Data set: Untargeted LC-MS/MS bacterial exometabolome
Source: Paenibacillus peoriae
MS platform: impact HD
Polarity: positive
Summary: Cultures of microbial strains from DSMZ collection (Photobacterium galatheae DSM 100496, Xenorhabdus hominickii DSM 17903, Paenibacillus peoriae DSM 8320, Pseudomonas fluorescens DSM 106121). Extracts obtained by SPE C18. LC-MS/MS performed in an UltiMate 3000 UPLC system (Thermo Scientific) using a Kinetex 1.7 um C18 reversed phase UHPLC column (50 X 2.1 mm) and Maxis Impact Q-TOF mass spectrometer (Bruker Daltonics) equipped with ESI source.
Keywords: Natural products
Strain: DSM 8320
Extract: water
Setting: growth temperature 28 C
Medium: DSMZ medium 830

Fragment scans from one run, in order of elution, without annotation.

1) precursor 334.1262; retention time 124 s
104.9904[32];130.0276[14];146.0263[17];149.0258[100];150.0285[10];152.9727[5];159.0581[9];170.0310[5];176.9588[5];188.0429[53];189.0463[9];194.9724[9];205.0722[6];270.1061[9]

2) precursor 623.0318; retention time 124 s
289.9246[7];331.9401[10];351.9471[6];393.9607[17];413.9681[13];415.9641[11];455.9809[14];457.9767[6];475.9881[19];477.9842[33];540.0029[80];541.0067[9];558.0144[34];623.0319[100]

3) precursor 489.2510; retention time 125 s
72.0306[7];86.0489[15];102.0111[7];148.0265[27];149.0268[7];170.0879[6];197.1010[15];213.1354[7];215.1148[100];216.1175[8];225.1006[7];243.1125[21];247.1081[29];248.1074[7]

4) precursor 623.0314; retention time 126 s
289.9265[4];331.9406[9];351.9465[7];353.9421[5];393.9597[17];413.9684[12];415.9621[9];455.9806[14];475.9887[16];477.9838[29];540.0027[83];541.0062[10];558.0133[30];623.0314[100]

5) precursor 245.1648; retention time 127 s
72.8873[10];83.9961[8];84.0345[8];86.0495[100];132.9195[18];136.9931[9];140.9778[16];150.9351[32];162.9399[10];168.9488[12];181.0013[10];182.9760[9];185.9653[28];200.9927[22]

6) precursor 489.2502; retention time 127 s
72.0305[4];86.0500[15];102.0121[11];129.0279[8];129.0654[6];148.0266[37];197.1011[18];215.1146[100];216.1175[15];225.0994[6];243.1124[35];247.1071[37];248.1118[4];302.1551[5]

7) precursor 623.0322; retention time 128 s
289.9264[5];331.9405[7];351.9478[5];393.9600[15];413.9673[12];415.9637[10];455.9811[14];475.9890[17];477.9845[30];540.0033[81];541.0076[10];558.0134[31];559.0161[4];623.0326[100]

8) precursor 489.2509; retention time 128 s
72.0301[5];83.9971[5];86.0491[22];102.0128[8];130.0114[5];148.0258[25];170.0866[6];185.1359[5];197.1025[13];215.1147[100];216.1158[9];225.1029[8];243.1118[25];247.1078[38]

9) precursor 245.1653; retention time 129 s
86.0484[100];90.9008[9];98.9315[10];102.9264[7];116.9457[9];120.0363[7];132.9216[27];144.9247[7];150.9342[56];156.9953[9];158.9762[7];182.9762[7];185.9677[11];200.9908[15]

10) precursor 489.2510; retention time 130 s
72.0299[9];86.0493[11];102.0116[7];129.0277[7];148.0262[27];170.0868[5];171.0453[5];197.1014[19];215.1144[100];216.1177[10];225.1017[7];243.1120[29];244.1166[6];247.1080[37]

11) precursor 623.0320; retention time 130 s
331.9407[7];351.9483[6];353.9440[4];393.9606[16];413.9697[10];415.9637[11];455.9807[15];475.9883[16];477.9837[31];540.0028[75];541.0060[10];558.0157[28];623.0323[100]

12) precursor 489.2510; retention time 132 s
72.0303[8];83.9967[6];86.0487[13];102.0110[9];129.0280[6];129.0638[4];130.0125[4];148.0266[19];197.1021[21];215.1147[100];216.1182[11];225.0997[6];243.1128[23];247.1080[26]

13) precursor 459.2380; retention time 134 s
70.0138[16];83.9968[3];86.0499[14];102.0112[10];120.0408[3];129.0274[6];129.0650[6];197.1037[9];201.0976[3];215.1139[37];216.1151[4];217.0939[100];218.0976[12];245.0913[3]

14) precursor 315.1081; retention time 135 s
86.0486[15];98.9321[13];104.9900[29];110.0302[6];116.0315[9];116.9448[6];140.0371[7];149.0261[100];150.0269[11];152.9714[7];158.9752[18];173.0978[12];194.9742[19];212.9847[9]

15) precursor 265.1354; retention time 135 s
72.0303[29];91.0084[39];103.0108[10];120.0418[100];121.0439[8];130.0280[16];147.0591[4];157.0443[15];158.0276[15];159.0585[5];166.0543[12];175.0571[30];180.9995[5];203.0566[9]

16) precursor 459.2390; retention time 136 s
70.0137[9];86.0497[8];102.0122[4];129.0279[5];129.0654[2];170.0869[4];197.1032[4];199.0809[4];201.0973[3];215.1143[37];216.1149[3];217.0940[100];218.0981[11];245.0907[3]

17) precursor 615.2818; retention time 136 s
102.0107[4];129.0647[11];150.0243[9];209.0681[7];240.1129[14];247.0905[100];248.0915[7];286.1254[6];323.1576[5];351.1544[10];369.1666[16];370.1667[5];466.2227[5];615.2832[31]

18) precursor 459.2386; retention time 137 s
70.0142[16];86.0494[11];102.0122[8];116.0305[4];129.0290[4];129.0650[7];136.0392[5];187.0809[3];197.1025[5];215.1144[35];216.1181[5];217.0938[100];218.0975[13];243.1125[5]

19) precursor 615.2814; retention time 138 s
70.0142[6];129.0645[16];150.0252[9];181.0680[5];209.0666[6];222.0989[7];240.1114[17];247.0901[100];248.0952[12];286.1225[10];351.1544[14];369.1672[17];466.2318[6];615.2812[35]

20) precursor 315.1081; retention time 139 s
70.0145[9];83.9971[12];86.0487[15];98.9319[10];104.9907[28];110.0301[14];116.0304[14];116.9461[10];149.0254[100];150.0298[12];173.0978[18];176.9598[9];194.9728[18];197.1028[10]

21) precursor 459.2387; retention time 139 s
70.0139[17];83.9979[11];84.0327[7];86.0496[21];102.0121[9];129.0651[17];197.1002[11];203.0779[27];215.1150[33];217.0939[100];218.0953[9];240.1133[9];245.0934[13];373.1595[7]

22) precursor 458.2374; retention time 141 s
70.0142[11];84.0334[10];86.0494[24];129.0649[25];197.1032[10];203.0759[59];215.1142[36];217.0946[100];218.0993[10];231.0378[10];240.1123[12];245.0923[49];246.0956[9];360.0920[15]

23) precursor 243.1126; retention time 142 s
83.9966[100];86.0491[90];98.9331[32];102.9253[6];116.9454[13];129.0285[17];132.0638[9];134.9616[22];152.0730[7];152.9749[24];156.9950[14];185.9637[20];197.1019[17];200.9909[14]

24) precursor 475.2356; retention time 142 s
86.0488[56];102.0125[38];136.0403[23];187.0785[35];197.1007[24];201.0974[100];214.0945[25];215.0794[26];215.1131[25];217.0589[24];229.0941[31];229.1316[34];243.1124[24];247.1077[40]

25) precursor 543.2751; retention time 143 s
70.0141[15];86.0490[7];115.0466[15];143.0830[16];198.0967[25];226.0956[62];227.0991[7];241.0602[10];258.0883[33];259.0730[32];276.1011[31];356.1331[25];373.1613[100];374.1635[18]

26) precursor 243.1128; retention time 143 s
69.0175[5];83.9970[100];86.0497[80];98.9313[16];116.9457[19];129.0274[11];132.0653[14];134.9589[10];152.9713[6];167.9533[4];182.9784[5];185.9661[12];197.1012[15];200.9913[17]

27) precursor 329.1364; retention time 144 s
86.0492[13];103.0114[6];104.9916[14];110.0280[5];116.0304[5];120.0412[100];121.0440[4];128.0319[6];129.0642[9];136.0400[16];149.0262[50];154.0547[5];165.0237[9];214.1184[10]

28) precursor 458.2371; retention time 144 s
70.0139[10];72.0303[7];86.0496[7];129.0650[9];147.0777[7];187.0785[6];213.0616[10];215.1149[100];216.1183[16];217.0952[6];231.0380[7];245.0933[21];360.0938[12];431.1329[7]

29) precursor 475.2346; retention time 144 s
86.0502[65];102.0119[48];120.0418[67];130.0132[47];187.0819[37];197.1003[45];200.1018[73];201.0972[92];215.1153[44];217.0574[38];229.1303[67];237.0974[39];247.1097[69];378.1192[100]

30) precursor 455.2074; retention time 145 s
70.0142[15];83.9968[7];102.0114[4];129.0656[3];136.0384[3];167.0502[9];169.1031[7];195.0498[6];213.0626[5];215.1150[100];216.1179[12];241.0614[5];245.0927[10];292.1119[3]

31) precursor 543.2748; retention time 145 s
70.0141[9];86.0497[8];115.0453[12];143.0825[14];198.0968[15];226.0947[62];227.0976[7];245.0914[7];258.0883[39];259.0746[23];276.1017[32];356.1335[19];373.1618[100];374.1635[20]

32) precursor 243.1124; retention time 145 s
83.9969[97];86.0497[100];98.9323[57];116.9456[27];129.0288[12];134.9600[20];152.9744[17];156.9960[13];167.9500[14];170.0836[8];182.9796[22];185.9637[13];197.1035[33];200.9899[53]

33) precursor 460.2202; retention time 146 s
86.0497[38];120.0400[26];129.0645[26];130.0111[18];136.0395[24];148.0248[21];185.1376[21];201.0992[17];215.1154[42];216.1181[16];245.0923[100];246.0956[24];247.1037[14];360.0988[23]

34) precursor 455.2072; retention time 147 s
70.0138[15];83.9972[10];86.0492[4];102.0116[5];110.0306[4];120.0412[4];136.0394[7];167.0498[10];169.1027[8];195.0488[7];213.0605[8];215.1146[100];216.1165[9];245.0929[9]

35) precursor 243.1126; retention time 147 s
83.9967[79];84.0313[10];86.0496[100];98.9317[59];116.9457[51];134.0561[10];134.9599[38];152.9730[17];157.9790[12];167.9483[10];182.9777[13];185.9663[26];197.1027[16];200.9909[29]

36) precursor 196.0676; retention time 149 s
70.9076[12];72.8880[20];88.9070[9];90.9017[23];98.9309[8];130.9264[13];132.9215[77];138.0289[16];142.9177[14];148.9404[14];150.9362[100];155.9423[14];168.9489[16];173.9545[22]

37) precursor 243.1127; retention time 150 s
83.9969[100];86.0492[89];98.9315[34];116.9452[11];132.0663[28];134.9588[16];138.0548[5];152.0756[4];152.9754[15];156.9960[8];182.9773[6];185.9644[13];197.1020[13];200.9917[12]

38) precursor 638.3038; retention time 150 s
72.0303[12];86.0495[14];136.0396[51];201.0974[25];229.0944[39];235.1214[95];236.1276[14];241.0615[14];259.0735[41];263.1193[100];264.1224[15];277.0865[20];362.1973[18];376.1627[17]

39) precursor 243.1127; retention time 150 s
83.9969[100];85.0008[6];86.0496[60];98.9317[9];116.9464[8];132.0652[18];134.9595[9];152.0721[2];152.9728[5];182.9793[2];185.9668[4];197.1007[5];200.9919[5]

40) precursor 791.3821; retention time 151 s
187.1156[79];215.1145[96];217.0580[33];229.0941[24];244.0730[37];262.0841[29];316.1364[47];316.1706[23];431.2060[100];502.2830[33];512.2672[27];530.2784[60];659.3251[31];791.3832[62]

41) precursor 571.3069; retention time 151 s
70.0144[5];86.0496[4];132.0641[3];133.0240[5];197.1010[7];213.0633[10];215.1150[42];216.1185[6];225.1005[3];230.0909[100];231.0943[9];243.1122[24];244.1146[4];329.1681[6]

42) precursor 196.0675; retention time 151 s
72.8859[10];90.9019[11];108.9165[12];110.0287[10];116.9471[7];120.0391[11];130.9248[7];132.9210[37];138.0299[18];142.9198[10];150.9359[100];155.9410[11];168.9464[14];173.9542[19]

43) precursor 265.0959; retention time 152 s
70.0128[7];84.0309[3];86.0491[4];103.0117[18];104.9926[4];116.0306[14];120.0422[100];121.0428[12];149.9505[3];158.9799[5];176.9927[9];188.0276[4];195.0058[15];214.9938[4]

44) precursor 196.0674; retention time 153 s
90.9031[15];91.0060[10];103.0107[13];120.0409[16];121.0402[9];132.9205[53];138.0295[12];142.9196[11];148.9390[13];149.9408[10];150.9352[100];155.9395[10];168.9477[23];173.9538[34]

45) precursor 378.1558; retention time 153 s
70.0141[51];120.0420[57];125.0324[40];129.0645[12];166.0546[21];167.0510[15];185.0639[100];201.0947[13];227.0929[19];230.0472[15];248.0595[38];263.1192[81];301.1005[27];343.1144[22]

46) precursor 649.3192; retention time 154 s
86.0497[33];116.0305[34];136.0399[25];217.0936[30];249.1393[25];258.0906[30];277.1347[14];314.1565[100];322.1606[13];337.0903[19];339.1900[27];405.2041[18];534.2506[15];634.3558[17]

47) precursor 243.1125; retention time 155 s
83.9962[89];86.0495[100];98.9312[70];109.0240[9];116.9452[27];132.0646[22];134.9597[28];152.9740[16];156.9945[15];185.9637[27];195.0020[16];199.0654[11];200.9899[17];227.0629[21]

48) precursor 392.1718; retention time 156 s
70.0142[47];83.9968[19];86.0498[22];110.0293[11];120.0412[82];136.0393[27];148.9890[29];166.0545[30];181.0680[100];209.0666[37];218.0519[21];245.0912[39];263.1180[30];279.1165[14]

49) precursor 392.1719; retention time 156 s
70.0140[46];83.9970[31];86.0497[19];120.0409[100];129.0641[16];136.0399[15];148.9880[45];166.0542[36];181.0687[91];209.0682[37];245.0909[43];263.1199[46];279.1159[15];281.0536[13]

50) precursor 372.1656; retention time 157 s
83.9969[100];84.0328[15];86.0495[91];102.0117[49];120.0417[31];129.0272[29];132.0655[94];156.0353[15];167.0499[78];195.0489[52];196.0634[17];197.1002[47];213.0639[40];243.1123[37]

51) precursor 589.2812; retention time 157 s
86.0490[18];148.0257[39];187.0799[100];201.0982[15];203.0419[17];215.0772[49];226.0574[16];229.0925[23];244.0711[18];245.0609[15];246.1241[16];263.0685[16];294.1260[20];344.1330[37]

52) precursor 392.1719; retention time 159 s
70.0141[37];83.9973[33];86.0490[35];102.0122[36];120.0409[83];132.0275[30];136.0380[37];148.9886[100];166.0549[31];181.0687[23];201.0983[49];218.0549[23];226.0943[29];245.0941[31]

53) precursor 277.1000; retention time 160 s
83.9971[18];98.9314[10];103.0109[8];116.9462[7];120.0411[100];121.0453[8];131.0117[3];134.9609[7];150.9357[3];152.9744[3];166.0550[11];186.0632[3];194.9727[3];231.0900[2]

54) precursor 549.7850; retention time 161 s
86.0479[44];120.0413[40];129.0643[55];130.0129[21];147.0411[29];148.0253[43];166.0541[62];211.1206[35];227.0776[20];231.0912[40];244.1070[100];261.1225[21];277.1012[51];399.1436[41]

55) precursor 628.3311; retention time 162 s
70.0139[6];86.0498[10];155.0488[15];173.0623[6];183.0846[5];200.1125[7];205.0556[5];211.0823[7];228.1118[52];302.1189[100];303.1229[13];327.1893[7];357.1646[5];401.1934[7]

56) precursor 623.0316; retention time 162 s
289.9265[4];331.9402[6];351.9462[5];393.9600[14];413.9690[9];415.9639[10];455.9804[14];475.9874[16];477.9826[27];478.9820[4];540.0035[72];541.0069[10];558.0150[21];623.0321[100]

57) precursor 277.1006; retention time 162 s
83.9974[18];86.0494[15];98.9312[20];103.0122[3];116.9458[11];120.0414[100];121.0446[10];132.9208[6];134.9595[11];152.9729[9];166.0553[12];186.0634[4];194.9727[6];212.9865[6]

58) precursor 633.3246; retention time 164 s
83.9974[11];101.0276[33];120.0411[34];148.0263[10];181.0680[10];209.0674[13];233.1423[49];234.1440[8];242.1286[8];245.0919[100];246.0957[13];261.1400[29];355.1497[29];389.2084[28]

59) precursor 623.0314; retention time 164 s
289.9261[6];331.9413[8];351.9480[7];393.9601[15];395.9550[4];413.9673[9];415.9651[10];455.9814[14];475.9876[18];477.9837[27];540.0034[77];541.0054[10];558.0142[31];623.0319[100]

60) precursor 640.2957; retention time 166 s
86.0493[14];185.1366[52];201.0973[32];213.1345[47];229.0956[19];266.1299[27];312.1403[100];313.1428[20];330.1527[37];411.2157[10];428.1356[23];429.2276[14];542.3159[16];640.2949[15]
